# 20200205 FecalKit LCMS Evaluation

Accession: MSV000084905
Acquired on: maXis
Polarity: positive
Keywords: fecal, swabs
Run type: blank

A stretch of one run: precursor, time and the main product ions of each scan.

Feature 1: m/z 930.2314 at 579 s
++++, over 70%: 930.239. +++, 30 to 70%: 620.829. ++, 10 to 30%: 121.039	183.107	187.009	203.014	254.971	259.078	268.989	297.120	308.935	333.269	345.029	350.116	374.093	391.305	495.250	501.224	519.247	548.332	567.270	616.994	693.261	696.967	880.087	883.174	926.283	927.080.

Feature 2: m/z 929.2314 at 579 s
++++, over 70%: 929.230. ++, 10 to 30%: 205.066	359.021	372.082	495.268. +, up to 10%: 90.949	106.940	211.020	213.971	221.062	257.065	299.053	301.115	307.136	355.072	412.187	445.112	521.137	550.291	555.279	617.298	627.195	656.324	895.832	925.277	926.269	926.748	927.276.

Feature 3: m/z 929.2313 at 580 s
++++, over 70%: 929.233. +, up to 10%: 97.076	167.904	223.065	225.022	247.043	253.093	282.036	285.004	286.009	299.054	300.047	303.112	325.198	355.067	355.234	356.069	357.055	371.093	372.091	374.085	430.085	431.082	438.222	445.107	473.136	925.283	926.292.

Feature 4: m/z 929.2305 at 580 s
++++, over 70%: 929.231. ++, 10 to 30%: 372.092. +, up to 10%: 124.062	148.049	149.021	201.044	209.060	223.060	266.980	284.994	299.056	307.951	341.006	344.003	345.148	355.056	356.059	357.059	359.022	371.094	373.088	429.078	431.083	446.123	453.226	925.260	925.697	927.213.

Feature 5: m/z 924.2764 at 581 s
++++, over 70%: 355.065	371.087. +++, 30 to 70%: 223.047	266.985	281.035	299.048	356.060	372.095	445.117. ++, 10 to 30%: 147.043	181.066	197.061	209.102	285.003	297.069	326.122	342.009	357.064	373.083	423.959	432.095	439.218	453.223	464.752	469.191	506.918	573.799	924.267.

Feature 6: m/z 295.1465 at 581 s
++++, over 70%: 90.948	237.097. +++, 30 to 70%: 123.014	195.081	223.090	226.936	238.096. ++, 10 to 30%: 136.023	148.021	158.945	159.089	163.053	179.046	181.063	196.083	207.094	228.983	235.073	236.076	239.070	267.163	276.111	277.131	277.209	293.089	293.122	293.151	293.179.

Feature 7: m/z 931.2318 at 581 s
++++, over 70%: 929.230. +++, 30 to 70%: 931.226. +, up to 10%: 82.919	89.940	124.018	181.939	216.878	265.089	279.106	285.836	291.871	356.066	357.078	367.192	371.105	382.168	423.288	432.100	477.027	533.070	541.275	646.382	648.188	690.947	699.473	812.687	887.483	929.491.

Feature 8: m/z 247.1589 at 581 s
++++, over 70%: 124.062. ++, 10 to 30%: 125.066. +, up to 10%: 80.916	206.124.

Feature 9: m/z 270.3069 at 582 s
++++, over 70%: 270.303. +, up to 10%: 100.047	134.980	137.033	149.961	169.068	186.204	197.077	221.101	253.164	254.230.

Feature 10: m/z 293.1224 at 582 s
++++, over 70%: 293.126. +++, 30 to 70%: 235.115	237.095	291.147. ++, 10 to 30%: 82.914	90.948	123.016	123.059	177.109	177.970	183.039	207.081	213.970	226.939	230.110	235.082	235.143	291.100. +, up to 10%: 124.996	126.003	130.989	195.085	203.086	209.060	222.184	233.098	238.106	253.079.

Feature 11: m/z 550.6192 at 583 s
++++, over 70%: 550.627. +, up to 10%: 79.992	113.031	120.963	123.017	139.052	160.066	219.087	221.093	223.076	231.096	259.073	266.835	274.110	280.261	287.073	295.102	296.317	297.325	298.339	299.346	326.106	354.177	366.115	493.225	548.350	548.401	548.613.

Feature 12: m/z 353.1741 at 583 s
++++, over 70%: 351.166. +++, 30 to 70%: 90.947	123.017	179.051	181.064	226.935	237.095	295.117	351.206. ++, 10 to 30%: 82.913	109.035	165.032	179.084	209.074	210.068	221.097	226.004	255.072	264.194	267.113	267.191	279.145	291.104	291.145	297.144	311.216	337.206	351.290.

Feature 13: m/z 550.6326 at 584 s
++++, over 70%: 550.626. +, up to 10%: 80.919	90.951	101.042	145.002	170.948	179.056	184.961	191.009	218.903	223.052	251.167	265.091	267.101	298.334	299.339	305.207	310.999	379.165	380.973	383.177	395.122	493.010	506.237	510.997	531.322	547.351	548.433.

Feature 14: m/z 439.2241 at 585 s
++++, over 70%: 437.220. +++, 30 to 70%: 123.016	437.180	439.228. ++, 10 to 30%: 82.913	158.945	163.049	167.052	185.059	191.051	193.064	197.060	207.087	209.068	225.092	227.109	237.094	253.078	267.070	311.138	365.152	371.143	372.154	376.136	379.201	381.176	394.329	437.078.

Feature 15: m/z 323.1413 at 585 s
++++, over 70%: 321.160. ++, 10 to 30%: 82.912	85.072	90.948	124.096	161.110	177.071	181.179	191.046	193.064	200.859	205.017	205.068	207.077	207.117	242.229	255.054	265.142	267.106	277.136	280.970	287.149	319.398	321.124	321.226	321.315. +, up to 10%: 195.043	289.087.

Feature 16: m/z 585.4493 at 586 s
++++, over 70%: 585.446. ++, 10 to 30%: 90.946	123.018	283.106	583.196	583.352. +, up to 10%: 83.032	177.103	181.070	185.027	190.885	201.103	226.938	267.106	287.119	293.082	307.136	320.968	337.204	351.863	362.948	397.189	417.814	422.926	454.158	557.469	583.299	583.590.

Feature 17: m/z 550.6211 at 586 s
++++, over 70%: 550.626. ++, 10 to 30%: 298.335. +, up to 10%: 80.918	123.016	123.915	126.062	195.087	197.099	199.986	211.076	216.017	263.118	267.106	282.303	283.098	287.036	296.323	299.054	307.140	330.130	364.103	405.055	433.222	480.279	547.277	547.400	548.431	548.543.

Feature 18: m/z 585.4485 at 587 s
++++, over 70%: 585.451. +, up to 10%: 80.916	102.988	123.054	124.996	132.965	190.887	199.994	208.901	218.903	223.078	227.968	248.843	249.095	253.051	255.104	268.112	292.919	323.142	418.953	451.188	529.260	531.255	582.286	582.378	583.251	583.306	583.341.

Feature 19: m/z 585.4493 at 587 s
++++, over 70%: 585.447. ++, 10 to 30%: 195.079	221.098	226.939	267.111	274.099	295.142	341.138	389.018	583.269. +, up to 10%: 95.019	160.963	181.062	192.017	197.059	207.054	216.903	227.076	253.087	301.116	360.132	374.298	519.248	536.120	563.391	568.896	580.017	583.236.

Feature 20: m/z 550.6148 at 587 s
++++, over 70%: 298.335. ++, 10 to 30%: 80.916	90.947	124.065	135.950	138.043	186.998	191.023	193.061	197.024	215.959	219.077	221.098	243.102	245.063	251.078	276.114	299.338	322.957	323.135	371.100	380.980	415.962	421.195	434.940	455.411	510.997	548.626.

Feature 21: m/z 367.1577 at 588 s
++++, over 70%: 365.185. +++, 30 to 70%: 80.914	193.065	237.099	269.127	365.140. ++, 10 to 30%: 90.947	115.048	123.017	137.034	152.103	152.994	159.018	163.053	163.088	177.068	179.049	181.062	211.080	221.098	250.952	251.110	262.138	277.137	298.913	305.132	307.098	309.163.

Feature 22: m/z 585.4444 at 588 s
++++, over 70%: 585.450. +++, 30 to 70%: 583.270. ++, 10 to 30%: 124.072	162.086	166.039	195.075	215.011	253.086	259.041	263.118	273.169	283.158	295.151	311.153	312.169	323.129	325.148	328.034	335.144	341.094	381.176	383.151	398.982	451.986	518.985	519.035	547.215	582.496.

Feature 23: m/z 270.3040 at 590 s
++++, over 70%: 270.303. ++, 10 to 30%: 186.203. +, up to 10%: 98.041	100.048	131.037	141.956	149.068	155.094	162.084	181.066	189.100	208.185	212.994	215.073	224.114	228.951.

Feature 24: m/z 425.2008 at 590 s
++++, over 70%: 425.206. +++, 30 to 70%: 80.917	423.191	423.220. ++, 10 to 30%: 82.918	90.943	123.017	139.051	163.055	179.010	181.069	192.060	196.844	198.841	205.103	209.062	216.908	237.095	246.912	251.112	306.127	319.160	325.113	335.142	357.136	366.981	367.168	380.892.

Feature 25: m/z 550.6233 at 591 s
++++, over 70%: 550.625. +, up to 10%: 123.016	132.083	134.979	149.073	154.864	158.944	165.067	193.066	197.062	203.058	205.031	213.092	246.053	267.105	269.122	296.317	298.334	305.083	307.121	313.161	317.129	323.146	375.300	547.321	548.246	548.325	548.461.

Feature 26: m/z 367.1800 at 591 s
++++, over 70%: 123.019	365.194. +++, 30 to 70%: 80.916	102.988	137.036	181.066	193.066	209.059	221.097	251.112	295.139	309.120	365.139. ++, 10 to 30%: 79.996	153.104	154.954	162.978	179.082	192.142	194.069	211.040	224.098	235.072	237.091	293.116	311.140	335.132	365.264.

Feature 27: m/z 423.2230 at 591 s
++++, over 70%: 421.221. +++, 30 to 70%: 80.918	179.050	237.095. ++, 10 to 30%: 90.945	97.035	123.013	137.074	153.062	163.047	177.067	181.063	193.069	197.064	212.996	235.114	239.126	250.105	251.111	253.094	288.144	297.148	298.900	309.120	349.262	361.166	365.152	421.182.

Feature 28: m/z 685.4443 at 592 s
++++, over 70%: 685.437. +, up to 10%: 90.945	109.040	123.015	137.032	156.974	195.074	216.917	263.083	266.104	307.151	318.048	329.156	338.164	350.954	354.036	379.168	380.170	385.185	392.890	410.059	461.021	505.297	618.310	625.306	636.939	683.567	683.630.

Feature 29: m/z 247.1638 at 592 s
++++, over 70%: 124.062. ++, 10 to 30%: 125.064. +, up to 10%: 148.067	165.093	206.126.

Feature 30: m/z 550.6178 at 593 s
++++, over 70%: 298.334. +++, 30 to 70%: 299.341	386.190. ++, 10 to 30%: 82.915	121.000	132.056	146.981	191.088	203.085	205.028	208.056	209.062	225.099	253.090	296.323	310.116	320.219	323.146	323.178	341.155	351.209	359.187	393.159	425.169	485.210	512.020	525.964	548.617.

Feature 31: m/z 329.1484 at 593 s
++++, over 70%: 329.146. +++, 30 to 70%: 90.947. ++, 10 to 30%: 123.018	124.991	137.035	138.039	141.034	158.944	183.041	187.058	190.954	191.007	197.065	198.066	224.840	255.105	269.035	269.081	284.978	289.184	327.145. +, up to 10%: 141.070	153.033	211.973	223.086	268.107	271.104	327.068.

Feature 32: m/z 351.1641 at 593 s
++++, over 70%: 349.157	349.188. +++, 30 to 70%: 123.018	167.046	291.149	293.127	349.227	349.262. ++, 10 to 30%: 80.915	107.059	134.968	137.032	153.031	154.042	158.944	162.978	181.062	189.076	193.070	207.079	211.045	221.098	222.961	224.086	227.026	233.100	251.307	303.078.

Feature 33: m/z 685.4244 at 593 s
++++, over 70%: 685.431. ++, 10 to 30%: 165.030	177.067	179.051	181.063	209.065	214.979	215.062	232.992	251.112	259.043	328.000	385.189	401.173	483.251	599.965	683.305	683.557. +, up to 10%: 123.021	168.874	233.902	289.123	316.084	335.094	352.890	475.049	683.340	683.463.

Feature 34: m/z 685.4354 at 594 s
++++, over 70%: 685.434. ++, 10 to 30%: 317.193	683.367. +, up to 10%: 95.019	123.016	143.988	160.003	190.886	197.096	209.098	217.108	221.061	221.092	226.942	254.097	293.120	295.142	323.133	325.150	327.160	434.194	456.946	497.346	520.932	566.227	647.059	652.565	683.310.

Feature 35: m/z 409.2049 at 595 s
++++, over 70%: 409.210. +++, 30 to 70%: 407.198. ++, 10 to 30%: 120.963	140.044	175.985	176.050	177.070	179.085	193.067	208.098	209.060	226.931	234.884	235.115	243.040	243.114	285.118	291.216	293.124	295.136	339.128	341.162	343.032	349.148	349.183	350.187	351.134. +, up to 10%: 352.952.

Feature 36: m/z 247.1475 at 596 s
++++, over 70%: 124.062. ++, 10 to 30%: 125.065. +, up to 10%: 148.065	165.094.

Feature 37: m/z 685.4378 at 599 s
++++, over 70%: 685.437. +, up to 10%: 132.964.

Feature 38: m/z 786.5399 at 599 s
++++, over 70%: 124.062. +++, 30 to 70%: 122.072. ++, 10 to 30%: 216.901	439.198	551.325	607.390	663.455	664.451. +, up to 10%: 123.019	236.964	254.864	269.123	294.159	319.078	328.076	341.155	423.207	440.199	495.267	552.333	557.266	561.157	753.630	783.388	783.609	783.656	784.179	784.427.

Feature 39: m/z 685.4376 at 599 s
++++, over 70%: 685.438.

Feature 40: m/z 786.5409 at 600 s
++++, over 70%: 124.062. +++, 30 to 70%: 122.072. ++, 10 to 30%: 125.060	495.262	607.395	663.461. +, up to 10%: 123.074	130.134	178.982	211.079	218.914	255.937	261.133	315.132	327.079	420.994	439.196	447.882	537.153	551.324	552.357	608.398	664.455	665.454	783.003	783.432	784.416	786.543.

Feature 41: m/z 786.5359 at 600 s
++++, over 70%: 124.062. +++, 30 to 70%: 122.072. ++, 10 to 30%: 383.135	495.266	551.314	663.457. +, up to 10%: 125.066	216.898	221.100	327.067	439.196	445.356	496.264	552.340	607.392	664.475	665.459	666.478	786.543.

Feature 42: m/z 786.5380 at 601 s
++++, over 70%: 122.072	124.062. ++, 10 to 30%: 327.066	495.265	551.328	607.392	663.451	664.459. +, up to 10%: 123.071	125.063	439.200	552.326	608.403	665.459	786.540.

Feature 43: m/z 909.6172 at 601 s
++++, over 70%: 124.062	247.152. ++, 10 to 30%: 248.154	685.428. +, up to 10%: 125.069	148.063	163.010	165.091	189.067	194.065	205.027	207.074	212.976	221.094	224.082	245.085	246.230	271.074	285.067	357.089	365.184	443.194	443.226	501.186	509.247	600.846	671.519	739.286.

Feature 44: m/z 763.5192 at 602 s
++++, over 70%: 101.043. ++, 10 to 30%: 226.934. +, up to 10%: 80.916	100.082	102.047	108.997	123.017	197.058	218.899	247.022	251.114	305.122	350.918	352.893	369.042	393.218	401.306	405.148	424.165	435.204	438.973	460.292	461.028	594.969	604.411	729.363	760.520	761.234.

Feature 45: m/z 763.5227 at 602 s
++++, over 70%: 101.045. ++, 10 to 30%: 98.025	102.100	104.084	122.071	124.994	146.978	148.959	196.082	197.058	237.093	267.103	271.097	288.146	317.043	329.150	338.915	345.145	361.260	380.232	386.256	431.147	573.329	678.999	720.944	760.657	761.526	761.568.

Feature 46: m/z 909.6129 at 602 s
++++, over 70%: 124.061	247.152. ++, 10 to 30%: 685.453. +, up to 10%: 125.067	161.007	179.049	200.932	206.126	226.948	231.041	243.043	247.028	248.155	265.015	266.091	298.960	326.124	333.153	373.306	387.964	444.279	505.280	519.001	527.123	649.429	686.429	711.380	865.433.

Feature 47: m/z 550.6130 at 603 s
++++, over 70%: 298.337. +++, 30 to 70%: 123.054	197.062	299.336	547.428. ++, 10 to 30%: 80.917	82.917	107.938	124.026	127.051	136.025	166.075	172.016	194.063	249.131	259.080	279.114	296.861	296.887	323.137	359.816	379.027	433.207	474.327	491.222	547.270	548.309	548.520.

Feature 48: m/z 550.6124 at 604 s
++++, over 70%: 298.331. ++, 10 to 30%: 97.038	163.052	216.904	267.102	297.318	299.339	323.132	380.190. +, up to 10%: 98.006	133.956	195.076	209.176	220.088	223.082	243.105	243.932	347.002	366.145	377.304	382.138	385.160	402.140	482.261	540.268	546.435	547.330	548.137.

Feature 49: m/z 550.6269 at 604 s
++++, over 70%: 550.626. ++, 10 to 30%: 298.335. +, up to 10%: 90.950	107.941	131.956	197.060	198.111	209.063	216.908	226.936	239.075	248.157	251.100	265.089	291.102	293.116	299.341	322.950	333.230	353.164	361.225	412.751	425.208	427.206	481.206	494.259	535.039	547.365.

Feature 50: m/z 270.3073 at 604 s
++++, over 70%: 270.304. +, up to 10%: 98.034	113.031	115.048	123.017	136.935	150.078	157.077	172.072	184.957	186.201	188.210	189.032	203.049	204.012	211.119	221.089	227.245	252.960.

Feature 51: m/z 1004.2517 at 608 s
++++, over 70%: 1004.244. ++, 10 to 30%: 137.036	168.956	250.953	281.039	283.042	284.996	341.014	341.153	344.999	347.169	355.060	356.078	357.060	371.095	372.095	373.089	446.122	458.133	499.240	499.892	592.968	618.327	678.956	739.292	831.703	976.401	991.961.
